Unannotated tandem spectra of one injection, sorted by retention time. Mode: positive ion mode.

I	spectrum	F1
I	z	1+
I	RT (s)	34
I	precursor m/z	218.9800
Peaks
134.999; 3,
153.010; 1,
162.994; 3,
172.978; 2,
182.962; 1,
190.989; 18,
200.973; 15,
218.984; 100

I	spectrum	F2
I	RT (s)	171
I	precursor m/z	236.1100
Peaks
159.065; 100

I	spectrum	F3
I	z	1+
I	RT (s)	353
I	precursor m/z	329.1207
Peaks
85.065; 15,
93.070; 15,
107.086; 16,
109.065; 11,
109.101; 10,
119.086; 13,
135.081; 17,
145.101; 14,
149.096; 11,
173.096; 10,
177.092; 12,
187.112; 10,
191.107; 13,
205.123; 10,
219.101; 11,
233.117; 17,
251.127; 10,
329.119; 100

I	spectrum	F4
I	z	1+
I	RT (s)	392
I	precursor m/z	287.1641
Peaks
81.070; 49,
95.086; 45,
115.076; 36,
121.101; 38,
131.086; 42,
145.101; 53,
149.096; 37,
157.101; 40,
163.112; 45,
185.132; 36,
191.107; 40,
195.117; 53,
209.134; 64,
213.127; 50,
223.130; 41,
227.144; 100,
237.110; 43,
255.138; 86

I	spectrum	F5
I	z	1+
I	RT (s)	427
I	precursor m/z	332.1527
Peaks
95.085; 59,
109.101; 68,
119.086; 60,
185.027; 67,
195.102; 60,
219.102; 68,
219.138; 73,
233.118; 58,
237.114; 73,
247.133; 74,
255.123; 89,
265.144; 91,
269.139; 58,
279.159; 62,
283.154; 65,
297.170; 89,
314.179; 64,
332.151; 100

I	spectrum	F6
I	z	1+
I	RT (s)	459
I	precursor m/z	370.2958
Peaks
123.117; 26,
229.123; 17,
257.154; 17,
275.128; 22,
275.164; 15,
289.180; 14,
293.138; 18,
303.123; 15,
303.159; 24,
307.154; 19,
317.175; 15,
321.133; 20,
321.170; 20,
335.149; 20,
335.186; 27,
353.159; 22,
353.197; 17,
370.301; 100

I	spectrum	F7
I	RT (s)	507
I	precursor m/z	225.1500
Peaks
83.085; 15,
100.112; 100,
143.118; 20

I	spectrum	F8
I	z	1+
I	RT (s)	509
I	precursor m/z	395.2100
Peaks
95.086; 52,
101.060; 78,
107.086; 56,
113.023; 91,
119.086; 64,
149.024; 52,
171.066; 84,
173.096; 51,
225.128; 50,
225.197; 100,
239.144; 51,
243.139; 55,
257.155; 57,
285.149; 61,
299.164; 53,
317.175; 71,
345.170; 65,
395.215; 88

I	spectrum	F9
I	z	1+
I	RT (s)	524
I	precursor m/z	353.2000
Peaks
95.086; 37,
107.086; 38,
119.086; 39,
121.065; 100,
129.010; 55,
163.076; 48,
197.133; 56,
201.091; 46,
215.107; 42,
225.128; 47,
229.123; 54,
243.138; 68,
271.133; 99,
275.164; 48,
289.143; 63,
303.159; 46,
307.209; 57,
321.169; 86

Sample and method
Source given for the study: environmental samples
MS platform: Q Exactive
Study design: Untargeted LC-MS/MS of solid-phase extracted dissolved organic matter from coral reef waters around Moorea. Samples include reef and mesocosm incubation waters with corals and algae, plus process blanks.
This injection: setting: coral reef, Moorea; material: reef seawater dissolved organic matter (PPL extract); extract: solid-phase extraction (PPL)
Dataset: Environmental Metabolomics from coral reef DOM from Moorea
